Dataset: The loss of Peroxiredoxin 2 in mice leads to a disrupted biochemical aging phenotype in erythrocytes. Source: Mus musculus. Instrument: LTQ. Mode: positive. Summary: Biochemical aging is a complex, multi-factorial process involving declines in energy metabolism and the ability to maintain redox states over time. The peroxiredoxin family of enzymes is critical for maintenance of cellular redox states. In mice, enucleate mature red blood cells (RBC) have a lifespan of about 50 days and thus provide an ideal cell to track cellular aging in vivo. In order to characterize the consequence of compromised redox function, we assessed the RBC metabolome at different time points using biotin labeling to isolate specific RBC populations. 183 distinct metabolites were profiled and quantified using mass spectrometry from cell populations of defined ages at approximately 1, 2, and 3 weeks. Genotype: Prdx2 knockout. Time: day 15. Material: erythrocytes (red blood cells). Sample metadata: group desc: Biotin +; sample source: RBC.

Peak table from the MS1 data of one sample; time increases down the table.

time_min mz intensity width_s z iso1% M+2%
5.29 874.0 2.0e4 4 - - -
5.29 877.5 1.9e4 2 - - -
5.29 706.7 1.9e4 3 - - -
5.29 516.5 1.5e4 2 - - -
5.30 713.2 8.7e4 3 - - -
5.30 387.2 7.3e4 4 - - -
5.30 296.0 6.6e4 2 - - -
5.30 197.0 6.3e4 9 - - -
5.30 811.8 5.7e4 4 - - -
5.30 712.0 3.7e4 4 - - -
5.30 510.1 3.1e4 8 - - -
5.30 689.2 2.8e4 5 - - -
5.30 351.3 2.7e4 9 - - -
5.30 690.3 2.5e4 6 - - -
5.30 784.1 2.0e4 2 - - -
5.30 722.8 7.5e4 3 - - -
5.30 244.1 5.8e4 4 - - -
5.30 234.1 4.7e4 19 - - -
5.30 796.5 4.0e4 11 - - -
5.30 851.6 3.6e4 4 - - -
5.30 766.9 3.4e4 3 - - -
5.30 797.7 3.3e4 2 - - -
5.30 827.6 3.0e4 7 - - -
5.30 734.5 2.9e4 3 - - -
5.30 698.1 2.8e4 5 - - -
5.30 491.8 2.4e4 3 - - -
5.30 707.6 1.9e4 3 - - -
5.30 883.3 1.5e4 3 - - -
5.30 557.2 1.3e4 4 - - -
5.31 729.0 8.6e4 2 1 70 -
5.31 458.0 6.8e4 2 - - -
5.31 728.1 6.3e4 3 - - -
5.31 701.1 5.3e4 4 - - -
5.31 837.5 4.3e4 11 - - -
5.31 294.2 3.3e4 5 - - -
5.31 802.3 3.2e4 5 - - -
5.31 563.5 2.9e4 4 - - -
5.31 732.8 2.9e4 2 - - -
5.31 406.5 2.8e4 4 - - -
5.31 556.2 1.6e4 3 - - -
5.31 218.2 1.5e4 3 - - -
5.32 727.6 6.0e4 3 - - -
5.32 256.2 5.6e4 2 - - -
5.32 829.2 3.9e4 2 - - -
5.32 388.2 3.5e4 15 - - -
5.32 574.4 3.4e4 3 - - -
5.32 465.3 2.5e4 7 - - -
5.32 694.0 2.4e4 3 - - -
5.32 160.3 2.3e4 5 - - -
5.32 874.3 2.2e4 3 - - -
5.32 781.6 2.2e4 8 - - -
5.32 232.1 1.9e4 8 - - -
5.32 491.3 1.7e4 4 - - -
5.32 667.0 1.7e4 5 - - -
5.32 540.2 1.6e4 6 - - -
5.32 561.4 1.5e4 7 - - -
5.32 727.1 5.5e4 4 - - -
5.32 378.2 5.2e4 4 - - -
5.32 464.2 4.8e4 6 - - -
5.32 742.4 3.8e4 10 1 58 -
5.32 630.5 3.8e4 2 - - -
5.32 157.2 3.6e4 21 - - -
5.32 631.4 2.9e4 2 - - -
5.33 805.3 7.3e4 4 - - -
5.33 790.4 4.0e4 7 1 81 -
5.33 807.9 3.8e4 3 - - -
5.33 640.5 3.8e4 2 - - -
5.33 820.6 3.5e4 4 - - -
5.33 846.7 3.1e4 6 - - -
5.33 823.6 2.7e4 2 - - -
5.33 803.7 2.7e4 11 - - -
5.33 615.4 2.0e4 12 - - -
5.33 767.3 1.9e4 11 - - -
5.33 487.7 1.8e4 4 - - -
5.33 736.5 1.5e4 4 - - -
5.34 453.4 4.7e4 9 - - -
5.34 859.7 4.2e4 2 - - -
5.34 511.4 3.8e4 5 - - -
5.34 519.4 3.3e4 10 - - -
5.34 782.4 3.1e4 7 - - -
5.34 587.9 2.9e4 3 - - -
5.34 742.7 2.2e4 4 - - -
5.34 757.4 2.2e4 4 - - -
5.34 492.2 2.2e4 17 - - -
5.34 670.2 2.2e4 7 - - -
5.34 739.5 2.2e4 3 - - -
5.34 593.6 2.1e4 2 - - -
5.34 675.4 2.0e4 4 - - -
5.34 543.4 1.9e4 7 - - -
5.34 633.6 1.7e4 2 - - -
5.34 642.8 1.5e4 7 - - -
5.34 220.1 1.5e4 8 - - -
5.34 381.2 8.6e4 7 - - -
5.34 383.2 8.5e4 3 - - -
5.34 292.1 6.4e4 3 - - -
5.34 756.1 5.6e4 4 - - -
5.34 522.8 4.6e4 2 - - -
5.34 432.4 4.5e4 7 - - -
5.34 644.3 4.0e4 1 - - -
5.34 523.7 3.9e4 2 - - -
